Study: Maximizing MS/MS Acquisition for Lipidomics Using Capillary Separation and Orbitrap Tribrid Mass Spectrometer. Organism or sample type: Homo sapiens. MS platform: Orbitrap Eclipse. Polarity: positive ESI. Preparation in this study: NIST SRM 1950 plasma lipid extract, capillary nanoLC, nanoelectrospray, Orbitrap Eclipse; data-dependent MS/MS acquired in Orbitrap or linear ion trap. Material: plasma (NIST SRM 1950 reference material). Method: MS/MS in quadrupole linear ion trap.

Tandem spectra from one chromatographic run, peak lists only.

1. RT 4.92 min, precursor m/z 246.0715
68.991 = 43;
73.036 = 11;
83.057 = 12;
83.994 = 15;
98.955 = 15;
100.986 = 11;
102.083 = 18;
111.051 = 10;
115.081 = 100;
161.857 = 18;
164.054 = 64;
202.056 = 15;
204.065 = 43;
205.103 = 46;
207.954 = 9;
222.148 = 16;
222.849 = 19;
223.192 = 15

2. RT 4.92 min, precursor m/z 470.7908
101.976 = 24;
207.028 = 16;
216.039 = 43;
234.100 = 18;
274.991 = 26;
291.802 = 17;
293.738 = 21;
334.677 = 72;
352.891 = 28;
354.748 = 21;
356.739 = 27;
363.683 = 100;
364.022 = 31;
384.728 = 28;
402.986 = 65;
410.700 = 16;
422.187 = 22;
424.903 = 23

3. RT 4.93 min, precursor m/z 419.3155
57.065 = 30;
57.956 = 9;
71.029 = 40;
85.116 = 15;
148.951 = 14;
149.915 = 15;
151.073 = 11;
171.106 = 100;
172.038 = 55;
279.983 = 8;
297.769 = 28;
298.101 = 57;
313.204 = 17;
321.166 = 14;
334.740 = 10;
358.966 = 10;
385.114 = 10;
403.113 = 11

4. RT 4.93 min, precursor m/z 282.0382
56.991 = 52;
68.949 = 24;
71.096 = 24;
72.933 = 44;
88.056 = 40;
114.973 = 43;
124.112 = 24;
139.120 = 25;
142.008 = 78;
149.908 = 59;
164.951 = 32;
211.947 = 33;
213.114 = 24;
221.885 = 25;
243.975 = 58;
264.065 = 43;
267.948 = 100;
280.099 = 38

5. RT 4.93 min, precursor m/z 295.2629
57.005 = 3;
59.066 = 2;
72.974 = 23;
81.046 = 3;
91.025 = 26;
95.021 = 1;
98.970 = 1;
123.080 = 4;
143.069 = 3;
145.019 = 2;
158.950 = 2;
165.100 = 1;
202.053 = 4;
216.175 = 2;
217.163 = 1;
225.034 = 100;
226.975 = 17;
228.966 = 2

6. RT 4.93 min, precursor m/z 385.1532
56.997 = 13;
70.987 = 15;
73.038 = 9;
91.068 = 11;
101.083 = 20;
110.966 = 64;
129.086 = 100;
146.967 = 36;
227.060 = 10;
227.972 = 14;
241.153 = 8;
247.093 = 31;
265.096 = 9;
284.974 = 7;
298.156 = 7;
299.941 = 15;
302.031 = 8;
355.043 = 16

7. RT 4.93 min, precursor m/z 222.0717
54.914 = 1;
72.995 = 9;
74.021 = 6;
86.033 = 1;
91.075 = 12;
91.961 = 7;
100.038 = 4;
150.055 = 1;
165.996 = 3;
174.067 = 3;
201.955 = 3;
203.092 = 1;
203.993 = 100;
205.061 = 1

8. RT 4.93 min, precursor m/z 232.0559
56.965 = 7;
86.018 = 6;
98.975 = 5;
100.082 = 5;
109.011 = 5;
148.003 = 7;
150.083 = 20;
166.086 = 8;
174.068 = 5;
175.997 = 21;
193.957 = 18;
201.996 = 6;
204.048 = 100;
206.003 = 35;
208.968 = 14;
222.043 = 14;
229.802 = 4;
230.115 = 6

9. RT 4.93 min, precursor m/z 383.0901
125.919 = 20;
135.089 = 11;
157.951 = 9;
202.988 = 20;
215.962 = 39;
234.204 = 11;
241.959 = 100;
244.888 = 9;
246.974 = 15;
259.913 = 45;
265.230 = 11;
268.934 = 15;
314.976 = 20;
324.964 = 12;
326.978 = 12;
327.318 = 8;
337.340 = 8;
343.169 = 14

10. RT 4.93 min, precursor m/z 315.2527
54.948 = 17;
57.019 = 18;
71.060 = 10;
81.031 = 34;
91.043 = 44;
92.068 = 26;
102.132 = 100;
121.153 = 16;
123.094 = 46;
139.095 = 31;
142.978 = 14;
144.977 = 13;
148.988 = 29;
193.113 = 32;
202.088 = 27;
203.156 = 21;
226.130 = 18;
246.124 = 21

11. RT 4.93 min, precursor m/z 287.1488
54.962 = 34;
57.025 = 18;
62.897 = 43;
68.955 = 76;
81.023 = 19;
83.086 = 24;
85.012 = 27;
91.004 = 24;
98.990 = 100;
117.122 = 16;
160.995 = 33;
162.036 = 20;
166.825 = 29;
185.158 = 21;
213.207 = 18;
240.933 = 15;
269.102 = 70;
270.815 = 16

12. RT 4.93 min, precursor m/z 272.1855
56.914 = 16;
58.032 = 29;
71.051 = 10;
80.946 = 10;
99.116 = 9;
102.117 = 11;
111.153 = 6;
123.089 = 26;
125.165 = 11;
144.936 = 13;
152.912 = 6;
163.943 = 100;
195.077 = 7;
202.225 = 6;
202.905 = 8;
215.762 = 6;
249.177 = 10;
254.117 = 8

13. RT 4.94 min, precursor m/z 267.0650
57.015 = 13;
79.027 = 7;
84.942 = 84;
95.052 = 13;
97.096 = 7;
98.985 = 22;
102.958 = 6;
104.950 = 6;
121.129 = 9;
123.058 = 8;
132.970 = 6;
137.042 = 9;
189.052 = 10;
195.017 = 8;
226.057 = 24;
243.916 = 100;
248.785 = 6;
249.152 = 7

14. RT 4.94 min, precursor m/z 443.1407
56.977 = 5;
70.976 = 12;
72.930 = 2;
80.992 = 1;
121.007 = 4;
139.169 = 12;
149.059 = 2;
157.056 = 2;
166.975 = 3;
185.080 = 28;
203.130 = 100;
221.042 = 4;
222.038 = 5;
239.047 = 6;
240.104 = 7;
300.022 = 1;
315.265 = 3;
355.059 = 1

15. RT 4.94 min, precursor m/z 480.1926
73.092 = 48;
149.015 = 31;
151.079 = 71;
169.069 = 29;
221.172 = 33;
222.990 = 100;
224.045 = 33;
225.058 = 37;
226.966 = 68;
227.977 = 43;
240.829 = 31;
241.224 = 40;
299.200 = 37;
302.035 = 21;
303.091 = 78;
339.056 = 22;
373.016 = 54;
385.427 = 25

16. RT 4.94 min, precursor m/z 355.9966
73.006 = 68;
74.034 = 14;
91.052 = 68;
91.995 = 12;
178.079 = 6;
184.202 = 12;
192.967 = 8;
214.799 = 32;
215.169 = 7;
233.033 = 28;
249.185 = 16;
268.879 = 15;
269.942 = 15;
270.269 = 6;
284.892 = 24;
285.252 = 9;
285.933 = 100;
287.817 = 6

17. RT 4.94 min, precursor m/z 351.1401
71.016 = 13;
80.924 = 22;
90.919 = 57;
101.040 = 100;
102.003 = 11;
123.068 = 20;
137.082 = 20;
202.179 = 19;
210.026 = 15;
215.065 = 16;
228.091 = 70;
232.837 = 30;
245.033 = 12;
245.997 = 12;
250.929 = 10;
282.964 = 17;
287.055 = 12;
332.954 = 14

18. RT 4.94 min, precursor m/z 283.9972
54.896 = 14;
81.080 = 3;
83.987 = 10;
86.009 = 3;
88.073 = 55;
89.086 = 30;
95.091 = 3;
98.081 = 3;
102.125 = 4;
142.063 = 100;
143.120 = 100;
145.044 = 2;
165.989 = 2;
171.064 = 3;
202.078 = 4;
242.885 = 5;
248.260 = 2;
261.158 = 4

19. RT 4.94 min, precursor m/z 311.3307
55.010 = 2;
56.957 = 11;
69.037 = 6;
71.001 = 4;
72.957 = 19;
83.015 = 3;
91.030 = 18;
101.061 = 4;
101.991 = 2;
165.159 = 2;
195.010 = 2;
221.040 = 69;
224.828 = 28;
225.180 = 19;
227.067 = 8;
239.018 = 100;
251.212 = 2;
293.056 = 3

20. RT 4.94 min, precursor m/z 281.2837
56.948 = 32;
69.049 = 13;
72.994 = 61;
80.974 = 12;
83.104 = 13;
85.110 = 15;
91.055 = 39;
94.949 = 33;
96.927 = 14;
109.087 = 23;
123.056 = 17;
148.997 = 15;
149.962 = 18;
150.963 = 22;
155.092 = 13;
224.932 = 15;
264.928 = 25;
266.938 = 100

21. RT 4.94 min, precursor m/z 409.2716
56.993 = 10;
80.961 = 3;
100.991 = 7;
192.850 = 3;
221.173 = 3;
229.064 = 100;
230.946 = 6;
248.948 = 3;
270.906 = 26;
271.208 = 51;
273.017 = 4;
273.720 = 2;
285.858 = 5;
309.265 = 3;
323.102 = 6;
332.950 = 2;
363.406 = 2;
380.924 = 2

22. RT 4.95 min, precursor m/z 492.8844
80.935 = 28;
90.975 = 29;
216.112 = 20;
220.811 = 68;
221.192 = 18;
222.032 = 19;
285.007 = 17;
288.793 = 100;
289.122 = 91;
291.275 = 15;
310.957 = 17;
356.933 = 21;
385.192 = 28;
385.754 = 32;
424.888 = 13;
442.739 = 26;
475.560 = 15;
492.884 = 61

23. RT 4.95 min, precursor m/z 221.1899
57.003 = 4;
58.056 = 10;
72.970 = 89;
74.996 = 4;
81.066 = 4;
84.064 = 4;
91.084 = 100;
95.056 = 7;
102.111 = 4;
105.008 = 3;
121.001 = 3;
123.071 = 6;
137.039 = 3;
161.144 = 3;
179.047 = 3;
203.081 = 5;
204.055 = 12;
207.029 = 4

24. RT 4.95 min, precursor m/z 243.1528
54.904 = 4;
57.045 = 19;
57.971 = 6;
61.978 = 16;
67.037 = 7;
81.080 = 22;
84.027 = 10;
85.033 = 12;
95.128 = 5;
102.068 = 100;
123.125 = 45;
128.117 = 6;
143.145 = 11;
145.092 = 14;
161.936 = 4;
193.115 = 19;
202.113 = 43;
220.069 = 4

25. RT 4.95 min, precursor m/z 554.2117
73.059 = 36;
90.980 = 45;
148.940 = 58;
151.025 = 38;
166.942 = 41;
222.173 = 39;
222.962 = 77;
224.031 = 33;
225.052 = 39;
226.915 = 46;
238.993 = 84;
241.098 = 91;
242.075 = 76;
284.936 = 30;
299.072 = 38;
301.048 = 35;
355.058 = 100;
371.085 = 46

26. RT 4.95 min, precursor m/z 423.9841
81.083 = 4;
98.994 = 100;
101.999 = 9;
122.946 = 5;
142.084 = 8;
147.951 = 5;
156.955 = 5;
164.126 = 9;
198.978 = 5;
214.821 = 8;
258.055 = 7;
283.025 = 36;
299.991 = 10;
300.885 = 5;
324.209 = 7;
352.102 = 8;
356.020 = 9;
367.782 = 6

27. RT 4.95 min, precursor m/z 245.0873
54.914 = 5;
57.000 = 2;
83.095 = 6;
84.963 = 4;
99.064 = 6;
102.041 = 3;
125.947 = 2;
144.964 = 6;
162.994 = 4;
164.994 = 2;
166.152 = 2;
170.964 = 2;
174.030 = 3;
202.048 = 6;
203.978 = 100;
217.150 = 2;
222.023 = 76;
227.117 = 2

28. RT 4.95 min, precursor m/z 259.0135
54.940 = 12;
57.924 = 11;
71.031 = 11;
85.977 = 23;
97.018 = 13;
99.089 = 14;
101.009 = 13;
111.055 = 34;
128.999 = 43;
156.957 = 13;
158.964 = 100;
167.003 = 32;
175.092 = 16;
182.932 = 15;
184.975 = 18;
212.996 = 60;
214.953 = 77;
230.980 = 42

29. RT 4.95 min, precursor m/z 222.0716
54.910 = 3;
57.014 = 3;
73.025 = 15;
74.999 = 6;
83.060 = 2;
91.014 = 14;
93.057 = 8;
100.049 = 6;
107.031 = 3;
120.970 = 3;
123.108 = 2;
148.990 = 100;
163.053 = 3;
176.953 = 5;
178.938 = 8;
195.018 = 3;
205.112 = 22;
209.032 = 5

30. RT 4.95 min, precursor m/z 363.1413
56.982 = 27;
58.030 = 13;
81.023 = 6;
91.011 = 21;
98.902 = 3;
123.114 = 12;
140.075 = 5;
148.952 = 100;
158.890 = 10;
171.122 = 3;
202.107 = 10;
212.143 = 5;
250.969 = 3;
258.037 = 3;
294.703 = 3;
312.762 = 10;
313.230 = 11;
341.188 = 2

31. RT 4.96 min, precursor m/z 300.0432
57.012 = 35;
81.046 = 33;
84.106 = 17;
85.079 = 16;
99.123 = 20;
102.057 = 79;
114.969 = 22;
123.118 = 100;
143.091 = 70;
144.909 = 16;
158.999 = 24;
163.979 = 13;
184.120 = 17;
193.072 = 43;
202.200 = 66;
215.999 = 82;
250.052 = 35;
282.010 = 25

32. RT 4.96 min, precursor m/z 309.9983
56.962 = 18;
58.981 = 63;
59.913 = 10;
81.014 = 23;
83.958 = 10;
96.962 = 6;
99.039 = 9;
101.039 = 100;
102.093 = 15;
117.074 = 7;
123.125 = 16;
143.176 = 7;
145.151 = 10;
163.989 = 28;
202.013 = 10;
203.096 = 7;
216.093 = 6;
292.042 = 22

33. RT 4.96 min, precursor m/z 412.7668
56.977 = 13;
57.977 = 29;
80.932 = 44;
85.099 = 17;
91.090 = 21;
123.076 = 57;
171.087 = 19;
202.126 = 95;
208.964 = 14;
212.168 = 21;
284.020 = 30;
285.143 = 17;
312.700 = 100;
326.812 = 14;
327.164 = 12;
334.982 = 17;
341.865 = 18;
345.178 = 25

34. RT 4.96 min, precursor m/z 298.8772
56.966 = 24;
72.950 = 12;
91.010 = 37;
95.045 = 11;
101.065 = 10;
102.060 = 13;
111.113 = 15;
168.960 = 12;
170.821 = 11;
198.967 = 20;
213.043 = 17;
227.142 = 20;
230.868 = 100;
257.317 = 10;
270.886 = 20;
281.026 = 79;
282.810 = 19;
283.244 = 20

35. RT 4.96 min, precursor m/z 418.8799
56.980 = 37;
71.007 = 80;
85.069 = 60;
91.065 = 30;
141.970 = 8;
149.010 = 100;
167.022 = 8;
282.828 = 44;
283.165 = 10;
295.985 = 16;
300.703 = 14;
301.012 = 12;
322.864 = 13;
332.827 = 8;
351.035 = 17;
360.813 = 12;
390.771 = 12;
401.079 = 10

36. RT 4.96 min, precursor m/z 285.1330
54.914 = 29;
56.974 = 38;
62.917 = 25;
68.977 = 19;
80.927 = 27;
84.007 = 60;
85.015 = 48;
98.972 = 82;
143.068 = 40;
144.070 = 75;
149.103 = 20;
160.023 = 46;
201.976 = 22;
216.051 = 30;
225.943 = 25;
244.019 = 100;
267.116 = 26;
268.865 = 42

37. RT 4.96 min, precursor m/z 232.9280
54.956 = 38;
56.969 = 36;
58.951 = 42;
97.015 = 23;
100.989 = 25;
120.998 = 76;
150.919 = 34;
158.951 = 54;
171.074 = 25;
173.190 = 25;
176.929 = 58;
187.061 = 32;
188.999 = 36;
191.118 = 24;
195.076 = 24;
205.082 = 100;
207.046 = 23;
215.098 = 66

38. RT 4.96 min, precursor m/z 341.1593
54.928 = 14;
56.936 = 18;
73.024 = 55;
73.970 = 13;
91.027 = 100;
92.029 = 33;
96.987 = 8;
99.094 = 59;
100.029 = 20;
142.016 = 12;
202.078 = 11;
229.055 = 11;
236.951 = 10;
256.191 = 9;
260.143 = 11;
300.028 = 18;
324.139 = 15;
325.738 = 7

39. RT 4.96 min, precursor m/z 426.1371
57.060 = 9;
68.962 = 2;
71.043 = 14;
81.009 = 3;
95.059 = 1;
97.061 = 3;
121.107 = 11;
139.102 = 28;
149.076 = 3;
157.076 = 3;
166.998 = 3;
185.144 = 26;
203.059 = 100;
205.125 = 1

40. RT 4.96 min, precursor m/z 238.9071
44.906 = 45;
54.912 = 7;
57.077 = 13;
58.921 = 8;
73.006 = 60;
89.077 = 54;
91.041 = 82;
97.001 = 7;
105.138 = 37;
111.082 = 8;
123.074 = 8;
132.970 = 23;
148.885 = 7;
161.120 = 6;
163.019 = 12;
179.200 = 7;
193.057 = 12;
221.044 = 100

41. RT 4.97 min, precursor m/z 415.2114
72.969 = 29;
91.046 = 30;
99.064 = 3;
119.046 = 100;
123.026 = 4;
141.993 = 5;
143.040 = 7;
202.255 = 4;
205.094 = 4;
220.145 = 15;
273.872 = 10;
278.711 = 4;
291.974 = 4;
344.997 = 46;
356.355 = 3;
374.970 = 3;
379.345 = 5;
397.066 = 7

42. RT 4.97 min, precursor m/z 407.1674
80.958 = 27;
83.980 = 28;
102.137 = 100;
146.174 = 24;
184.205 = 21;
202.083 = 47;
205.015 = 19;
206.164 = 15;
234.081 = 19;
234.944 = 16;
246.279 = 17;
270.874 = 50;
292.835 = 16;
307.006 = 18;
334.862 = 20;
339.002 = 39;
357.153 = 69;
389.237 = 20

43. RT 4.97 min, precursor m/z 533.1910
91.066 = 22;
148.962 = 41;
167.046 = 62;
220.899 = 20;
221.256 = 38;
222.107 = 52;
225.068 = 100;
225.972 = 33;
233.188 = 12;
238.960 = 92;
240.022 = 56;
281.890 = 12;
296.140 = 25;
298.910 = 22;
300.013 = 28;
355.795 = 10;
370.164 = 22;
393.133 = 25

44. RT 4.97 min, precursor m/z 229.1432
68.988 = 11;
86.053 = 10;
88.958 = 44;
96.917 = 8;
100.086 = 34;
101.098 = 23;
106.996 = 7;
109.031 = 6;
114.045 = 8;
148.059 = 24;
157.992 = 7;
173.976 = 26;
184.062 = 23;
186.118 = 34;
202.010 = 100;
203.920 = 20;
212.034 = 50;
220.119 = 15

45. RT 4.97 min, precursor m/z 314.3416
54.925 = 84;
57.004 = 6;
69.096 = 3;
81.082 = 49;
91.064 = 100;
91.977 = 59;
96.992 = 4;
99.056 = 13;
100.029 = 3;
107.110 = 2;
123.095 = 4;
142.108 = 2;
148.933 = 42;
149.880 = 28;
153.042 = 5;
221.983 = 2;
225.000 = 99;
225.907 = 7

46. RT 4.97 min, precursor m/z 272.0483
56.989 = 23;
57.990 = 38;
66.985 = 7;
81.016 = 30;
84.093 = 11;
84.915 = 9;
95.130 = 7;
102.968 = 8;
123.150 = 19;
143.068 = 9;
145.136 = 14;
153.000 = 15;
164.069 = 100;
202.030 = 9;
202.968 = 7;
215.198 = 8;
244.016 = 8;
254.245 = 8

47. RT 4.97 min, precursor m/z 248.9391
54.982 = 11;
57.075 = 33;
58.971 = 30;
82.937 = 9;
86.003 = 11;
97.065 = 9;
105.116 = 13;
115.067 = 11;
118.034 = 42;
133.143 = 22;
137.127 = 14;
143.167 = 12;
145.026 = 11;
161.011 = 100;
193.134 = 80;
221.023 = 28;
226.055 = 10;
239.036 = 13

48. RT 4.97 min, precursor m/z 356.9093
72.976 = 21;
81.022 = 10;
90.965 = 100;
93.104 = 10;
123.166 = 13;
143.079 = 7;
155.963 = 8;
159.028 = 10;
165.054 = 11;
202.134 = 22;
215.952 = 6;
220.866 = 77;
250.046 = 8;
251.918 = 6;
270.881 = 9;
284.829 = 11;
286.964 = 36;
288.988 = 21

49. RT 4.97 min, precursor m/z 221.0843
44.942 = 4;
56.953 = 4;
59.033 = 3;
72.952 = 24;
74.980 = 8;
89.070 = 4;
91.119 = 16;
92.988 = 9;
95.059 = 3;
107.117 = 3;
121.116 = 5;
123.045 = 4;
135.025 = 3;
148.988 = 100;
177.011 = 4;
178.860 = 13;
205.125 = 27;
208.970 = 7

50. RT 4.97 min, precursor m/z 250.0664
54.930 = 25;
58.009 = 43;
81.073 = 71;
83.981 = 57;
99.124 = 100;
101.048 = 53;
115.066 = 26;
123.092 = 32;
144.975 = 60;
159.037 = 22;
162.051 = 36;
202.036 = 99;
204.103 = 52;
206.120 = 35;
225.002 = 22;
226.789 = 82;
231.864 = 24;
232.227 = 33

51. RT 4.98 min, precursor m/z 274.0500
59.069 = 4;
85.000 = 8;
93.008 = 4;
99.131 = 4;
101.965 = 6;
109.144 = 4;
133.049 = 5;
142.147 = 6;
163.962 = 28;
165.993 = 5;
174.070 = 13;
202.058 = 100;
204.105 = 7;
219.807 = 7;
220.162 = 45;
228.027 = 5;
256.197 = 11;
274.047 = 33

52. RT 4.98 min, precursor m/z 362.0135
54.981 = 3;
57.052 = 5;
91.021 = 100;
102.049 = 11;
128.978 = 5;
145.173 = 3;
164.082 = 25;
198.101 = 3;
206.115 = 3;
220.828 = 15;
221.180 = 3;
225.812 = 3;
244.117 = 4;
249.892 = 6;
250.833 = 3;
317.028 = 3;
318.164 = 3;
344.005 = 5

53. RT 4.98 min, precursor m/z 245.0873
54.927 = 19;
68.937 = 66;
73.051 = 16;
99.078 = 30;
101.085 = 44;
102.048 = 40;
115.042 = 95;
144.933 = 16;
146.059 = 16;
161.978 = 23;
163.957 = 100;
189.002 = 12;
204.125 = 54;
205.129 = 71;
217.944 = 18;
222.094 = 18;
222.876 = 36;
223.263 = 22

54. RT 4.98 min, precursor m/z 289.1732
57.043 = 3;
69.034 = 2;
80.957 = 3;
90.915 = 100;
97.123 = 2;
99.021 = 13;
134.939 = 3;
148.108 = 13;
166.106 = 11;
169.032 = 3;
173.077 = 2;
201.129 = 2;
215.042 = 3;
220.869 = 15;
229.116 = 2;
242.976 = 2;
271.138 = 2;
289.177 = 19

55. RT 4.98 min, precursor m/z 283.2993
54.959 = 11;
88.013 = 35;
142.082 = 100

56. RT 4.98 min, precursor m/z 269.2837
54.911 = 27;
56.978 = 8;
68.988 = 2;
70.950 = 4;
80.984 = 4;
82.994 = 5;
95.003 = 1;
99.027 = 100;
109.039 = 1;
111.015 = 2;
125.102 = 1;
135.109 = 2;
148.961 = 2;
209.047 = 1;
210.830 = 1

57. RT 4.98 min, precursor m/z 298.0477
54.968 = 18;
57.031 = 30;
73.024 = 33;
88.053 = 31;
90.889 = 19;
99.014 = 20;
142.009 = 26;
164.003 = 100;
225.180 = 18;
226.141 = 73;
226.789 = 36;
227.096 = 29;
227.867 = 51;
228.172 = 41;
230.060 = 19;
262.219 = 18;
279.890 = 56;
283.970 = 49

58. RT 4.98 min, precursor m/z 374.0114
68.970 = 27;
73.000 = 47;
90.973 = 86;
101.902 = 21;
123.031 = 33;
163.989 = 37;
176.874 = 21;
213.109 = 52;
232.884 = 89;
250.961 = 100;
272.170 = 34;
286.123 = 35;
287.797 = 29;
288.178 = 23;
298.216 = 25;
299.902 = 23;
356.026 = 50;
358.044 = 44

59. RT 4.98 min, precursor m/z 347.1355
80.937 = 18;
98.974 = 100;
113.033 = 50;
117.085 = 24;
125.029 = 20;
142.067 = 31;
143.012 = 25;
161.037 = 15;
163.925 = 27;
169.029 = 52;
184.068 = 39;
201.989 = 22;
207.127 = 28;
223.961 = 55;
225.084 = 95;
258.995 = 16;
273.957 = 11;
280.073 = 14

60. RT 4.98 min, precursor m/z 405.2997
71.076 = 50;
149.026 = 89;
221.128 = 48;
222.128 = 62;
223.115 = 26;
224.218 = 27;
225.026 = 60;
226.030 = 65;
227.136 = 100;
227.995 = 80;
240.281 = 27;
241.047 = 48;
242.066 = 33;
297.027 = 38;
298.010 = 75;
300.026 = 32;
302.020 = 78;
337.041 = 26

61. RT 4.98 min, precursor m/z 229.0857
54.952 = 7;
56.956 = 2;
69.047 = 16;
70.095 = 2;
70.963 = 2;
72.971 = 1;
83.067 = 3;
88.086 = 5;
95.027 = 2;
97.076 = 2;
100.065 = 100;
104.929 = 2;
108.068 = 4;
114.083 = 10;
115.056 = 9;
141.962 = 3;
151.013 = 3;
211.054 = 2

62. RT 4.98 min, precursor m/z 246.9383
54.937 = 6;
69.032 = 1;
69.957 = 2;
86.036 = 3;
100.071 = 35;
115.032 = 2;
131.147 = 3;
145.979 = 2;
167.980 = 4;
173.074 = 1;
174.015 = 2;
174.886 = 6;
193.138 = 2;
204.060 = 7;
206.075 = 3;
218.984 = 6;
224.063 = 100;
229.046 = 4

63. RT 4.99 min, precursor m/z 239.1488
56.911 = 22;
58.970 = 43;
81.017 = 11;
90.941 = 35;
92.981 = 15;
105.044 = 12;
107.022 = 18;
109.035 = 21;
111.105 = 14;
119.075 = 11;
120.973 = 13;
135.035 = 11;
137.056 = 11;
149.042 = 14;
181.014 = 15;
191.143 = 14;
219.077 = 14;
237.143 = 100

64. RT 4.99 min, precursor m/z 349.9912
81.069 = 12;
99.130 = 53;
125.983 = 20;
143.084 = 33;
145.050 = 16;
147.096 = 22;
148.032 = 19;
164.029 = 100;
202.126 = 25;
209.113 = 16;
216.080 = 51;
222.159 = 11;
226.965 = 28;
241.983 = 97;
250.002 = 13;
260.139 = 33;
308.998 = 18;
324.099 = 14

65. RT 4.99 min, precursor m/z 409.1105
90.953 = 11;
100.981 = 15;
102.080 = 12;
123.082 = 13;
189.016 = 15;
193.010 = 15;
228.967 = 100;
270.954 = 67;
272.855 = 85;
273.307 = 14;
282.877 = 11;
286.009 = 31;
288.926 = 11;
308.968 = 12;
334.924 = 11;
340.965 = 50;
358.867 = 24;
363.012 = 13

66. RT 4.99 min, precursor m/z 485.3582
84.074 = 7;
102.034 = 57;
103.018 = 10;
128.898 = 9;
184.144 = 66;
185.136 = 100;
186.160 = 21;
203.113 = 11;
250.199 = 7;
263.017 = 36;
287.984 = 9;
302.210 = 13;
345.344 = 9;
347.134 = 11;
364.121 = 15;
373.437 = 9;
443.238 = 14;
452.065 = 8

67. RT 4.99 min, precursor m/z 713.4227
123.088 = 40;
158.856 = 13;
165.992 = 26;
216.107 = 100;
218.884 = 8;
242.103 = 20;
284.972 = 14;
298.180 = 60;
304.741 = 8;
367.239 = 28;
374.458 = 11;
377.930 = 13;
397.123 = 7;
424.462 = 10;
456.224 = 9;
499.334 = 23;
550.284 = 10;
602.104 = 8

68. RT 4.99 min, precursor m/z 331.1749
54.978 = 12;
72.901 = 7;
80.990 = 6;
89.118 = 3;
91.033 = 5;
92.001 = 4;
99.032 = 100;
108.065 = 11;
111.011 = 3;
117.024 = 10;
176.852 = 3;
215.097 = 4;
228.925 = 9;
258.957 = 4;
270.955 = 9;
285.100 = 4;
302.917 = 6;
313.015 = 4

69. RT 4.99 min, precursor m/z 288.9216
54.944 = 6;
57.027 = 2;
80.981 = 2;
90.922 = 100;
99.047 = 24;
122.995 = 3;
148.083 = 95;
149.079 = 2;
162.953 = 2;
165.007 = 2;
165.979 = 60;
187.020 = 2;
205.241 = 2;
220.083 = 2;
220.871 = 14;
229.046 = 2;
261.208 = 2;
271.061 = 4

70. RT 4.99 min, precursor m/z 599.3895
84.018 = 7;
102.098 = 25;
123.064 = 17;
159.174 = 3;
166.100 = 13;
184.141 = 79;
201.992 = 7;
216.102 = 74;
227.202 = 3;
245.058 = 3;
284.871 = 3;
285.260 = 6;
298.198 = 100;
302.206 = 13;
385.178 = 44;
416.187 = 3;
459.541 = 4;
499.245 = 26

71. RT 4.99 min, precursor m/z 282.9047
54.995 = 10;
88.054 = 37;
142.111 = 100

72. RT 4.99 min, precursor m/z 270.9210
54.925 = 27;
56.962 = 29;
80.970 = 15;
88.021 = 49;
95.046 = 14;
99.004 = 35;
101.016 = 17;
104.985 = 33;
123.019 = 18;
129.908 = 55;
134.995 = 28;
140.998 = 18;
142.018 = 100;
164.887 = 13;
197.063 = 20;
221.025 = 18;
229.176 = 27;
242.931 = 25

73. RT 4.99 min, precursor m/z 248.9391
56.928 = 32;
57.921 = 42;
81.089 = 58;
84.074 = 38;
99.056 = 62;
101.097 = 48;
102.048 = 34;
115.147 = 28;
122.984 = 32;
145.045 = 63;
159.111 = 51;
194.073 = 22;
202.009 = 100;
204.149 = 62;
206.234 = 26;
222.092 = 24;
225.069 = 47;
232.119 = 56

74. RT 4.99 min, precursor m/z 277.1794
58.011 = 100;
60.015 = 37;
80.977 = 32;
85.023 = 40;
94.961 = 31;
123.062 = 51;
137.159 = 31;
159.015 = 49;
164.059 = 36;
170.136 = 30;
171.223 = 69;
184.126 = 34;
215.996 = 57;
222.190 = 41;
224.893 = 29;
227.097 = 29;
235.952 = 80;
236.255 = 28
